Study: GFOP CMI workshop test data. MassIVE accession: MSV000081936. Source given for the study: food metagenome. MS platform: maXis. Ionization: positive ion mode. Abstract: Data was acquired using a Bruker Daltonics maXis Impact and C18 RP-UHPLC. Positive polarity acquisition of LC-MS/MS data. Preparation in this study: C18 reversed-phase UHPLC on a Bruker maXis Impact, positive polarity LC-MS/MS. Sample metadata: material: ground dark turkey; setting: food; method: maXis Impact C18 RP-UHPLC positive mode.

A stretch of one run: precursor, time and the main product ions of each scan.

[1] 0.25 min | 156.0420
[111.070,9] | [110.071,100] | [95.059,6] | [93.045,27] | [83.060,18] | [82.052,14] | [81.046,5]

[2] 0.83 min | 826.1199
[623.032,15] | [622.030,100] | [205.098,16] | [203.053,5] | [188.071,26]

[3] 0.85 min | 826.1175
[623.033,14] | [622.029,100] | [205.098,15] | [188.070,25]

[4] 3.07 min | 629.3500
[629.349,93] | [510.295,17] | [431.247,19] | [397.210,12] | [331.205,21] | [330.201,100] | [312.188,13] | [300.154,21] | [233.152,15] | [211.144,56] | [199.108,50] | [183.149,54] | [181.097,14] | [171.112,32]

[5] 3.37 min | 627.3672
[627.372,8] | [625.039,33] | [624.030,100] | [623.027,7] | [542.015,10] | [527.335,7] | [526.331,14] | [508.322,11] | [367.232,10] | [296.159,8] | [294.185,11] | [199.107,16] | [197.126,10] | [171.113,19]

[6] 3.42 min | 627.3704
[627.371,43] | [625.035,22] | [624.035,100] | [542.017,12] | [514.281,10] | [316.188,39] | [312.191,14] | [298.174,10] | [211.140,11] | [199.105,10] | [197.129,18] | [183.148,11] | [171.113,10] | [169.131,15]

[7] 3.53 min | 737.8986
[737.896,61] | [644.010,21] | [630.837,14] | [622.029,7] | [578.817,7] | [567.354,8] | [454.262,11] | [449.219,8] | [302.177,12] | [216.141,11] | [215.138,100] | [211.144,12] | [183.148,20] | [129.100,10]

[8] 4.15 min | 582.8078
[582.811,100] | [558.003,9] | [538.269,8] | [513.282,6] | [509.774,17] | [509.270,11] | [461.761,6] | [435.750,8] | [305.175,8] | [278.151,9] | [267.130,6] | [217.133,9] | [166.087,7] | [70.067,6]

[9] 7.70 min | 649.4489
[649.451,100] | [337.108,3] | [185.075,2] | [184.073,30]

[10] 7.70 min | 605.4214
[605.423,100] | [341.310,1] | [203.090,1] | [185.077,1] | [184.074,12] | [133.085,1]

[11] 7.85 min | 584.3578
[558.018,4] | [444.345,5] | [443.335,20] | [342.309,20] | [341.305,100] | [271.316,4] | [270.314,17]

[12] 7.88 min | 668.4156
[623.023,5] | [622.030,33] | [479.364,9] | [478.359,38] | [477.357,100] | [342.309,4] | [341.305,8] | [184.074,20] | [137.059,21]

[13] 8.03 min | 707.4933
[707.492,100] | [341.314,1] | [185.075,1] | [184.073,8] | [184.047,1]

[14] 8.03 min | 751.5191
[751.520,100] | [622.026,5] | [493.369,5] | [479.329,5] | [478.319,7] | [184.073,37]

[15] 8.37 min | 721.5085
[721.510,100] | [184.072,15]

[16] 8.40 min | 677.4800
[677.481,100] | [184.074,15]

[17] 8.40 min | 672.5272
[672.523,27] | [533.384,12] | [460.283,13] | [459.282,65] | [283.178,13] | [184.070,59] | [177.110,42] | [133.085,100] | [131.074,16] | [89.061,47]

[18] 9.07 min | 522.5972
[522.598,100] | [520.586,4] | [184.074,14]

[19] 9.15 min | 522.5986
[522.598,100] | [520.577,7] | [381.333,4] | [184.073,20]

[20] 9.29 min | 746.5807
[606.555,12] | [605.553,32] | [603.534,6] | [185.078,7] | [184.074,100]

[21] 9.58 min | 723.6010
[723.601,100] | [721.599,4] | [720.596,4] | [584.579,4] | [185.078,4] | [184.073,76]

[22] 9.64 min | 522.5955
[522.599,100] | [520.582,6] | [270.316,4] | [184.073,14]

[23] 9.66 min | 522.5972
[522.597,100] | [520.584,5] | [381.328,2] | [270.316,2] | [184.074,13]

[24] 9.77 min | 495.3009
[495.302,100] | [184.076,4]

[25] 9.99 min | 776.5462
[617.515,5] | [602.523,13] | [601.520,30] | [535.436,6] | [389.307,7] | [341.305,5] | [185.077,8] | [184.074,100]

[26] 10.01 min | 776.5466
[617.513,7] | [603.525,5] | [602.524,23] | [601.520,44] | [535.436,8] | [389.306,7] | [341.305,6] | [317.249,5] | [224.103,4] | [185.076,7] | [184.073,100]

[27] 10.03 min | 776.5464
[617.513,7] | [603.525,6] | [602.524,19] | [601.520,42] | [495.405,6] | [389.305,6] | [352.152,6] | [341.305,6] | [185.077,9] | [184.074,100]

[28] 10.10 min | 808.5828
[808.584,16] | [750.512,5] | [749.507,10] | [626.521,5] | [625.522,9] | [603.529,6] | [185.076,7] | [184.073,100] | [146.981,14]

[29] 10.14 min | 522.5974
[522.598,100] | [520.581,5] | [381.334,1] | [270.317,3] | [184.073,11]

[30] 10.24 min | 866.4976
[866.498,58] | [864.499,5] | [605.536,4] | [307.984,4] | [306.982,14] | [305.981,100] | [303.984,6] | [184.073,18]

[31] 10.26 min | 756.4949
[756.491,17] | [617.515,7] | [184.073,100]

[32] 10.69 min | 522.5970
[522.598,100] | [520.587,3] | [363.901,1] | [270.316,2] | [190.905,2] | [184.073,8]

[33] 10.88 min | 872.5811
[872.576,100] | [870.608,4] | [870.094,3] | [707.452,3] | [601.515,4] | [533.338,4] | [476.289,3] | [475.298,4] | [305.983,3] | [184.078,3] | [87.043,6]

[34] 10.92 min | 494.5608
[494.568,100] | [318.791,11] | [316.794,5]

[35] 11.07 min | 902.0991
[902.102,100] | [823.526,3] | [765.509,4] | [707.457,4] | [650.426,2] | [649.412,5] | [591.369,5] | [534.330,3] | [533.350,2] | [475.283,3] | [417.251,4] | [200.125,2] | [99.078,2] | [87.044,2]

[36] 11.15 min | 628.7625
[628.760,100] | [505.335,6] | [409.264,6]

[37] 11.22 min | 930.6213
[930.619,100] | [928.140,4] | [766.500,3] | [765.502,6] | [707.475,6] | [649.408,5] | [591.371,5] | [533.323,4] | [475.292,6] | [200.122,5] | [87.045,5]

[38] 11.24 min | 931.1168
[931.119,100] | [928.638,5] | [928.132,4] | [823.535,3] | [766.565,5] | [708.459,2] | [707.445,5] | [649.409,4] | [591.368,5] | [533.329,4] | [475.285,6] | [200.117,4] | [87.045,6]

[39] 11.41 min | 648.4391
[648.438,100] | [632.089,6] | [447.283,4] | [417.249,5]

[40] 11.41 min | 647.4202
[647.421,100] | [632.425,12] | [533.326,9] | [475.290,10] | [389.246,10] | [337.102,11] | [264.270,14] | [87.044,11] | [75.043,10]

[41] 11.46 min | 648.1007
[648.099,100] | [417.249,5] | [337.102,7]

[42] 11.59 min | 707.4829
[641.498,14] | [640.501,41] | [639.494,100]

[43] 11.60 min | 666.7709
[666.771,100] | [651.776,8] | [651.429,7] | [649.419,7] | [475.286,7] | [380.248,7]

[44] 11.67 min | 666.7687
[666.770,100] | [655.439,5] | [652.106,5] | [651.432,7] | [649.402,5] | [554.373,5] | [539.344,5] | [475.285,6] | [467.817,5] | [467.313,7] | [447.289,6] | [417.255,6]

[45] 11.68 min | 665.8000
[663.466,66] | [651.438,100] | [591.367,63] | [563.383,69] | [496.327,60] | [481.301,72] | [475.294,77] | [389.246,98]

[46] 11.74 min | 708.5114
[708.517,13] | [705.496,8] | [665.465,14] | [664.457,40] | [663.454,100] | [609.401,11] | [608.394,40] | [607.393,91] | [553.329,8] | [552.330,25] | [551.328,74] | [496.270,9] | [495.270,56] | [439.202,8]

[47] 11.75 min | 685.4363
[685.436,100] | [609.402,1]

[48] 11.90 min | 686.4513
[686.450,100] | [671.120,5] | [670.794,4] | [615.498,4] | [539.348,4] | [475.286,8] | [452.781,4]

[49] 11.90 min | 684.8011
[671.106,91] | [670.785,83] | [616.497,64] | [539.344,73] | [533.324,72] | [510.317,100] | [505.333,74] | [481.306,95] | [475.293,85] | [417.243,65]

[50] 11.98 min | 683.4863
[617.502,6] | [616.502,49] | [615.499,100] | [467.309,5] | [409.271,7]

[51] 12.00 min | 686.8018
[686.802,100] | [684.435,7] | [616.496,7] | [615.501,12] | [467.310,5]

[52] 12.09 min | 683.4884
[618.506,5] | [617.504,7] | [616.501,44] | [616.440,5] | [615.495,100] | [615.420,6]

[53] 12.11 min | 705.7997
[705.801,89] | [690.803,6] | [690.125,7] | [642.515,34] | [641.515,100] | [539.350,4] | [533.337,5] | [475.292,5] | [423.273,4] | [394.252,5]

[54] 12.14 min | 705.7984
[705.798,100] | [690.459,6] | [690.117,5] | [642.516,21] | [641.511,42] | [640.564,7] | [533.324,5] | [510.327,6] | [475.291,7]

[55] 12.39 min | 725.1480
[725.146,100] | [709.474,7] | [707.454,9] | [706.134,7] | [686.445,8] | [685.426,11] | [475.288,8]

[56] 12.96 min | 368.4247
[368.425,100] | [325.328,6] | [324.325,25]

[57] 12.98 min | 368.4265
[368.426,100] | [325.331,7] | [324.327,32] | [60.081,1]
